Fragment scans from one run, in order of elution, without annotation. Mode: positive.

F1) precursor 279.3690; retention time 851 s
mz=219.136 int=100
mz=149.157 int=83
mz=205.134 int=41
mz=201.118 int=23
mz=233.113 int=6
mz=223.202 int=5
mz=225.168 int=4
mz=260.149 int=3

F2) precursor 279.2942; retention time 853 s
mz=149.125 int=100
mz=219.170 int=69
mz=205.149 int=42
mz=201.074 int=14
mz=261.114 int=6
mz=238.046 int=4
mz=158.179 int=3
mz=261.281 int=2
mz=238.259 int=2
mz=233.117 int=2

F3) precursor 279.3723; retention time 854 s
mz=149.125 int=100
mz=219.169 int=77
mz=205.064 int=40
mz=201.193 int=15
mz=159.210 int=4
mz=251.305 int=4
mz=243.117 int=3
mz=261.233 int=2
mz=183.148 int=2

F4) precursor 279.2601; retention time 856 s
mz=219.125 int=100
mz=149.136 int=57
mz=205.159 int=47
mz=201.131 int=17
mz=191.133 int=5
mz=223.242 int=3
mz=220.148 int=2
mz=201.230 int=2

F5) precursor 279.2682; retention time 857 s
mz=219.120 int=100
mz=149.128 int=85
mz=205.064 int=21
mz=201.144 int=11
mz=187.054 int=4
mz=233.241 int=4
mz=216.211 int=4
mz=197.180 int=3
mz=191.119 int=3
mz=167.180 int=2

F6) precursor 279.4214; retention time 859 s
mz=219.108 int=100
mz=149.111 int=76
mz=205.116 int=20
mz=201.168 int=14
mz=223.130 int=4
mz=263.160 int=4
mz=261.173 int=3
mz=242.148 int=3

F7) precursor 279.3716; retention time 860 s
mz=219.120 int=100
mz=149.104 int=59
mz=205.094 int=22
mz=201.100 int=3
mz=167.117 int=2
mz=261.148 int=2

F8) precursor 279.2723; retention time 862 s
mz=219.108 int=100
mz=149.111 int=78
mz=205.112 int=30
mz=201.072 int=20
mz=261.238 int=5

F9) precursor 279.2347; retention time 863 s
mz=219.099 int=100
mz=149.130 int=61
mz=205.106 int=39
mz=223.128 int=7
mz=234.186 int=5
mz=201.061 int=5
mz=167.083 int=4
mz=221.180 int=3
mz=191.095 int=3

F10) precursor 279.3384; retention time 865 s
mz=219.123 int=100
mz=149.119 int=52
mz=205.067 int=34
mz=201.058 int=10
mz=201.256 int=6
mz=243.055 int=3
mz=260.211 int=3

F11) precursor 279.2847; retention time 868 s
mz=149.122 int=100
mz=219.113 int=93
mz=201.113 int=27
mz=205.175 int=26
mz=267.992 int=7
mz=243.128 int=5
mz=223.055 int=4
mz=221.086 int=3
mz=247.211 int=3
mz=225.148 int=3
mz=237.148 int=3
mz=259.179 int=2
mz=248.273 int=2

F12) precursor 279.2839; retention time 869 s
mz=219.130 int=100
mz=149.119 int=51
mz=205.089 int=38
mz=201.076 int=12
mz=223.117 int=4
mz=190.117 int=3
mz=236.180 int=3
mz=260.086 int=3
mz=243.148 int=3
mz=261.117 int=2

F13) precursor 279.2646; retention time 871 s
mz=219.117 int=100
mz=149.114 int=83
mz=205.144 int=53
mz=201.081 int=25
mz=261.204 int=9
mz=249.211 int=6
mz=226.086 int=4

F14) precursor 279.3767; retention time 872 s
mz=219.121 int=100
mz=149.117 int=87
mz=205.135 int=42
mz=201.111 int=16
mz=215.242 int=8
mz=261.164 int=4
mz=167.023 int=3
mz=223.085 int=3
mz=169.097 int=3
mz=220.211 int=2

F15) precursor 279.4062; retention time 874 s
mz=219.141 int=100
mz=149.115 int=82
mz=205.124 int=47
mz=201.148 int=14
mz=261.260 int=7

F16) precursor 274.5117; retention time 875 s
mz=230.221 int=100
mz=257.320 int=35
mz=232.930 int=28
mz=245.116 int=13
mz=234.147 int=7

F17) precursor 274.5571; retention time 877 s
mz=196.180 int=100
mz=228.991 int=60
mz=204.211 int=55
mz=257.117 int=33

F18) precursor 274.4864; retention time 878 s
mz=256.309 int=100
mz=102.235 int=21
mz=88.315 int=16
mz=106.302 int=16
mz=230.297 int=11

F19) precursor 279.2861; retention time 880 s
mz=219.090 int=100
mz=149.128 int=51
mz=205.076 int=19
mz=201.161 int=14
mz=223.138 int=10
mz=261.276 int=4
mz=215.214 int=4
mz=232.992 int=3
mz=238.054 int=2

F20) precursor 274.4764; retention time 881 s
mz=256.357 int=100
mz=106.248 int=18
mz=102.241 int=16
mz=88.261 int=13
mz=230.244 int=5

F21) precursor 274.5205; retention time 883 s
mz=228.929 int=100
mz=232.986 int=69
mz=101.864 int=16

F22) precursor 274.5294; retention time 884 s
mz=253.148 int=100
mz=215.179 int=40
mz=228.991 int=21
mz=233.023 int=12

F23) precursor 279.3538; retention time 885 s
mz=219.120 int=100
mz=149.115 int=58
mz=205.116 int=35
mz=201.110 int=18
mz=233.273 int=7
mz=201.245 int=5
mz=167.076 int=4
mz=191.085 int=4
mz=225.180 int=3
mz=163.022 int=2

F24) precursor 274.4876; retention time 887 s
mz=256.361 int=100
mz=102.277 int=27
mz=106.237 int=27
mz=88.252 int=17
mz=212.292 int=13
mz=257.305 int=10
mz=230.398 int=5
mz=232.992 int=3

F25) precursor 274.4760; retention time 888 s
mz=212.265 int=100
mz=260.242 int=63
mz=233.054 int=61
mz=161.086 int=49
mz=184.086 int=43
mz=258.053 int=25

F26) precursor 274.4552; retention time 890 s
mz=256.362 int=100
mz=88.292 int=17
mz=106.185 int=14
mz=102.331 int=14
mz=230.353 int=10
mz=212.242 int=3
mz=257.336 int=3

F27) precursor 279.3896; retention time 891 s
mz=219.135 int=100
mz=149.131 int=86
mz=205.152 int=35
mz=201.103 int=18
mz=167.101 int=7
mz=220.273 int=4
mz=215.054 int=2
mz=121.085 int=2

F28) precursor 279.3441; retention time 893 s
mz=219.165 int=100
mz=149.169 int=56
mz=205.179 int=29
mz=201.227 int=8
mz=223.225 int=3
mz=237.960 int=3
mz=173.148 int=2

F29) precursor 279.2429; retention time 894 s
mz=149.085 int=100
mz=219.157 int=94
mz=205.139 int=16
mz=201.110 int=14
mz=204.845 int=3

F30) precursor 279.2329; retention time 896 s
mz=219.138 int=100
mz=149.100 int=68
mz=205.160 int=56
mz=201.117 int=12
mz=223.208 int=11
mz=167.055 int=7
mz=187.148 int=4
mz=161.094 int=3

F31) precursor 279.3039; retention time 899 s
mz=219.111 int=100
mz=149.158 int=51
mz=205.111 int=26
mz=201.151 int=13
mz=223.157 int=3
mz=243.180 int=3
mz=203.242 int=2
mz=232.117 int=2

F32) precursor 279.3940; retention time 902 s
mz=219.115 int=100
mz=149.117 int=97
mz=205.135 int=35
mz=201.135 int=25
mz=191.045 int=8
mz=255.958 int=5
mz=204.842 int=5
mz=223.179 int=2

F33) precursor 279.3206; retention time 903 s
mz=219.097 int=100
mz=149.164 int=59
mz=205.097 int=39
mz=201.098 int=38
mz=173.148 int=4
mz=250.929 int=4
mz=235.023 int=2

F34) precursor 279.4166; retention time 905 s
mz=219.129 int=100
mz=149.149 int=73
mz=205.134 int=39
mz=201.098 int=17
mz=191.169 int=5
mz=261.187 int=3
mz=215.118 int=2

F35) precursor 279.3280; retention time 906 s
mz=219.111 int=100
mz=149.133 int=60
mz=205.165 int=25
mz=201.159 int=4
mz=199.023 int=3
mz=223.211 int=2
mz=181.086 int=2
mz=243.179 int=2

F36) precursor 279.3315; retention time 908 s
mz=219.146 int=100
mz=149.123 int=69
mz=205.111 int=31
mz=201.132 int=13
mz=261.311 int=3
mz=261.086 int=3
mz=236.992 int=2

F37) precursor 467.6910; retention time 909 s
mz=421.236 int=100
mz=424.238 int=50
mz=410.220 int=42
mz=294.135 int=26
mz=422.238 int=20
mz=411.259 int=12
mz=425.235 int=9
mz=449.225 int=6
mz=378.198 int=5
mz=310.186 int=5
mz=365.208 int=4
mz=295.085 int=3
mz=368.166 int=2

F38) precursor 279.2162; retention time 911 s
mz=219.133 int=100
mz=149.135 int=96
mz=205.122 int=29
mz=173.086 int=7
mz=207.211 int=5
mz=201.117 int=5
mz=223.198 int=4
mz=237.868 int=3

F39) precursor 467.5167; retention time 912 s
mz=421.279 int=100
mz=424.204 int=61
mz=410.211 int=47
mz=294.125 int=17
mz=422.298 int=17
mz=425.215 int=10
mz=411.264 int=5
mz=449.285 int=5
mz=378.177 int=4
mz=365.188 int=4
mz=312.123 int=3
mz=423.320 int=3
mz=364.195 int=2

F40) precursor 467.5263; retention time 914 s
mz=421.241 int=100
mz=424.234 int=73
mz=410.194 int=36
mz=294.118 int=29
mz=422.275 int=25
mz=425.219 int=12
mz=411.181 int=10
mz=378.203 int=9
mz=295.165 int=7
mz=449.257 int=6
mz=312.099 int=4
mz=404.212 int=3
mz=379.169 int=3
mz=266.184 int=3
mz=364.193 int=3
mz=354.099 int=3
mz=350.242 int=3
mz=368.233 int=3

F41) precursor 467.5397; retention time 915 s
mz=421.254 int=100
mz=424.237 int=73
mz=410.203 int=57
mz=294.106 int=23
mz=422.267 int=15
mz=425.238 int=14
mz=411.203 int=10
mz=378.191 int=6
mz=266.177 int=6
mz=365.162 int=4
mz=379.192 int=4
mz=312.169 int=4
mz=449.229 int=3
mz=423.086 int=3
mz=399.305 int=3
mz=364.164 int=3
mz=295.044 int=3
mz=350.253 int=2

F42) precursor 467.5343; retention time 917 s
mz=421.260 int=100
mz=410.187 int=83
mz=424.245 int=68
mz=294.106 int=31
mz=422.268 int=26
mz=411.269 int=11
mz=425.266 int=9
mz=312.116 int=8
mz=364.225 int=7
mz=378.207 int=7
mz=379.201 int=6
mz=450.293 int=4
mz=449.226 int=4
mz=354.129 int=2

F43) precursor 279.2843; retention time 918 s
mz=219.157 int=100
mz=149.119 int=76
mz=205.159 int=68
mz=191.200 int=9
mz=201.090 int=7
mz=187.210 int=2

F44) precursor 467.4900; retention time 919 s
mz=421.260 int=100
mz=410.226 int=99
mz=424.204 int=49
mz=294.105 int=24
mz=422.282 int=21
mz=378.189 int=9
mz=411.246 int=8
mz=425.185 int=8
mz=449.281 int=8
mz=295.107 int=7
mz=364.232 int=5
mz=365.221 int=3
mz=407.093 int=3
mz=311.027 int=3
mz=268.117 int=2

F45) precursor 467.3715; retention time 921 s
mz=421.281 int=100
mz=410.212 int=90
mz=424.196 int=39
mz=294.096 int=25
mz=422.316 int=15
mz=449.185 int=7
mz=295.131 int=5
mz=393.153 int=4
mz=425.230 int=4
mz=411.328 int=4
mz=364.201 int=3
mz=406.148 int=3
mz=378.180 int=3
mz=324.210 int=2

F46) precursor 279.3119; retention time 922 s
mz=219.128 int=100
mz=149.140 int=67
mz=205.188 int=20
mz=201.074 int=11
mz=215.117 int=6
mz=167.085 int=5
mz=204.241 int=4
mz=197.180 int=2
mz=261.148 int=2

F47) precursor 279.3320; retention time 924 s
mz=219.113 int=100
mz=149.126 int=54
mz=201.133 int=38
mz=205.059 int=18
mz=223.086 int=3
mz=256.024 int=3

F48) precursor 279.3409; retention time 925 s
mz=219.146 int=100
mz=149.110 int=77
mz=205.183 int=29
mz=201.143 int=21
mz=223.222 int=11
mz=237.183 int=4

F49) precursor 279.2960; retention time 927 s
mz=219.106 int=100
mz=149.125 int=57
mz=205.143 int=34
mz=201.106 int=8
mz=125.080 int=3
mz=223.148 int=3
mz=167.039 int=3
mz=185.211 int=2

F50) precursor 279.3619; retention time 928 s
mz=219.119 int=100
mz=149.112 int=41
mz=205.150 int=14
mz=201.120 int=12
mz=215.211 int=5
mz=209.211 int=5
mz=204.857 int=4
mz=223.117 int=4
mz=261.165 int=4

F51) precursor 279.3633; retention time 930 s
mz=219.150 int=100
mz=149.108 int=54
mz=205.127 int=32
mz=201.061 int=14
mz=191.160 int=4
mz=256.211 int=2

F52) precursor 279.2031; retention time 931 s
mz=219.125 int=100
mz=149.151 int=69
mz=205.112 int=32
mz=201.116 int=27
mz=242.211 int=7
mz=223.148 int=4
mz=252.883 int=4
mz=167.117 int=3
mz=215.211 int=3
mz=159.085 int=2
mz=191.117 int=2
mz=187.210 int=2

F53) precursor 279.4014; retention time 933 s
mz=219.125 int=100
mz=149.121 int=80
mz=201.098 int=19
mz=205.138 int=16
mz=204.873 int=9
mz=261.182 int=6
mz=223.115 int=5
mz=166.992 int=4
mz=173.072 int=3
mz=215.273 int=3
mz=204.061 int=2

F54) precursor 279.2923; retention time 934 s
mz=219.134 int=100
mz=149.094 int=83
mz=205.150 int=42
mz=201.099 int=17
mz=223.209 int=5

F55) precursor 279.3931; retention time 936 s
mz=219.119 int=100
mz=149.102 int=68
mz=205.080 int=40
mz=201.108 int=14
mz=248.117 int=5
mz=150.100 int=3
mz=261.195 int=2

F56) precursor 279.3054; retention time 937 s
mz=219.123 int=100
mz=149.116 int=57
mz=205.124 int=44
mz=215.117 int=4
mz=201.113 int=4
mz=217.242 int=3
mz=237.930 int=3

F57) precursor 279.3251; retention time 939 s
mz=219.130 int=100
mz=149.096 int=70
mz=205.166 int=66
mz=200.979 int=10
mz=261.187 int=5
mz=236.961 int=3
mz=273.898 int=3

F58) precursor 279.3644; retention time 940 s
mz=219.104 int=100
mz=149.123 int=50
mz=205.152 int=25
mz=201.083 int=13
mz=223.148 int=5
mz=167.063 int=5
mz=250.304 int=5
mz=215.210 int=3
mz=191.198 int=3
mz=255.023 int=2
mz=190.102 int=2

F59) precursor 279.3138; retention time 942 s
mz=219.116 int=100
mz=149.118 int=60
mz=261.267 int=17
mz=205.164 int=16
mz=223.148 int=7
mz=243.167 int=5
mz=141.054 int=4
mz=201.169 int=3

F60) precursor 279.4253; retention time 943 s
mz=219.114 int=100
mz=149.159 int=56
mz=205.155 int=17
mz=201.143 int=9
mz=191.031 int=4

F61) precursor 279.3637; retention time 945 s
mz=219.144 int=100
mz=149.143 int=54
mz=205.147 int=29
mz=201.084 int=26
mz=199.242 int=6
mz=261.144 int=5
mz=152.180 int=4
mz=233.179 int=3
mz=145.117 int=2

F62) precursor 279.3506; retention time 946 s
mz=219.123 int=100
mz=149.136 int=46
mz=205.131 int=14
mz=201.141 int=8
mz=261.091 int=3
mz=223.202 int=2

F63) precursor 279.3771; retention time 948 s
mz=219.130 int=100
mz=149.123 int=45
mz=205.121 int=32
mz=215.180 int=6
mz=243.211 int=4
mz=233.211 int=3
mz=201.131 int=3
mz=223.211 int=2

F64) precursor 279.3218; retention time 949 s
mz=219.103 int=100
mz=149.115 int=56
mz=205.151 int=43
mz=201.127 int=18
mz=223.242 int=7
mz=203.961 int=6
mz=233.057 int=5
mz=173.112 int=4
mz=151.023 int=4

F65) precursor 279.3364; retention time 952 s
mz=219.119 int=100
mz=149.087 int=47
mz=205.148 int=22
mz=201.143 int=12
mz=207.055 int=2

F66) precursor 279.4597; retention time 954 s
mz=219.126 int=100
mz=149.119 int=60
mz=205.122 int=31
mz=201.156 int=13
mz=261.202 int=6
mz=191.008 int=5
mz=167.151 int=4
mz=215.181 int=4
mz=153.903 int=4
mz=221.118 int=2
mz=171.117 int=2
mz=173.211 int=2

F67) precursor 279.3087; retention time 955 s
mz=219.130 int=100
mz=149.122 int=75
mz=205.181 int=28
mz=201.192 int=7
mz=223.142 int=6
mz=243.265 int=4
mz=204.777 int=3
mz=255.931 int=3

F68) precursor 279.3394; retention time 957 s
mz=219.116 int=100
mz=149.097 int=67
mz=205.122 int=25
mz=201.081 int=8
mz=223.023 int=4
mz=255.961 int=3

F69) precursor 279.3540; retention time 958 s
mz=219.144 int=100
mz=149.140 int=79
mz=205.081 int=36
mz=201.138 int=18
mz=261.180 int=6
mz=243.086 int=5
mz=255.936 int=3
mz=222.117 int=2
mz=179.117 int=2

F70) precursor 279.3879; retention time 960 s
mz=219.102 int=100
mz=149.114 int=92
mz=205.141 int=33
mz=201.132 int=23
mz=223.106 int=3
mz=167.210 int=3

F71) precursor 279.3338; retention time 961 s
mz=219.118 int=100
mz=149.116 int=84
mz=205.143 int=28
mz=261.181 int=10
mz=201.142 int=5
mz=256.024 int=5
mz=249.054 int=5
mz=223.273 int=4
mz=163.054 int=3
mz=238.213 int=3
mz=243.248 int=2
mz=215.148 int=2

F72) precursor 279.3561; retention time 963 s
mz=149.117 int=100
mz=219.122 int=96
mz=205.130 int=39
mz=201.177 int=14
mz=261.240 int=8
mz=189.086 int=4
mz=203.180 int=3
mz=125.055 int=2

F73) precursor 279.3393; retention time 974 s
mz=219.139 int=100
mz=149.105 int=47
mz=205.080 int=39
mz=201.130 int=11
mz=261.314 int=4
mz=173.180 int=2

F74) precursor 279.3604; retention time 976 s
mz=149.129 int=100
mz=219.140 int=89
mz=205.100 int=27
mz=201.107 int=12
mz=150.117 int=4

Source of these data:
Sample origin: Chlosyne lacinia
Method: positive mode, ion trap
Extract: methanol:water 7:3
Project: C.lacinia e T. diversifolia
